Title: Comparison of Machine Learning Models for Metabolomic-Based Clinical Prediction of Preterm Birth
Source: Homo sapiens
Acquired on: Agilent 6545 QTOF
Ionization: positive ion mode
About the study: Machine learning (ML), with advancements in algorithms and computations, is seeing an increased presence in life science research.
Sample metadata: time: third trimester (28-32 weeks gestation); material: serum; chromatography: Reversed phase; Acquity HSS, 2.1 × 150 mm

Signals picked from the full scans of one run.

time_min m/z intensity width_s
1.28 209.053 1.7e3 3
1.28 241.154 1.5e3 6
1.28 206.102 1.5e3 3
1.28 248.112 1.4e3 3
1.28 158.117 1.4e3 3
1.28 318.078 1.3e3 4
1.28 295.065 1.3e3 6
1.28 233.117 1.2e3 3
1.28 191.022 1.2e3 5
1.28 157.097 9.5e2 4
1.28 155.042 9.2e2 5
1.28 200.125 9.1e2 4
1.28 301.174 8.3e2 3
1.28 170.079 7.9e2 7
1.28 211.067 7.5e2 5
1.28 170.117 7.1e2 4
1.28 104.070 6.8e2 5
1.28 230.138 1.8e3 5
1.28 102.127 1.7e3 4
1.28 236.998 1.6e3 5
1.28 258.132 1.0e3 4
1.28 277.090 9.4e2 5
1.28 196.096 8.9e2 4
1.28 222.132 8.8e2 3
1.29 188.092 2.4e3 4
1.29 111.053 1.7e3 5
1.29 143.032 1.5e3 7
1.29 119.036 1.1e3 7
1.29 242.100 1.0e3 4
1.29 212.089 9.2e2 8
1.29 275.072 8.9e2 8
1.29 225.123 8.8e2 4
1.30 214.068 5.7e3 8
1.30 316.135 4.9e3 5
1.30 305.119 3.8e3 6
1.30 276.215 3.6e3 6
1.30 89.070 3.2e3 6
1.30 219.017 1.4e3 7
1.30 233.981 1.0e3 7
1.30 198.148 1.0e3 4
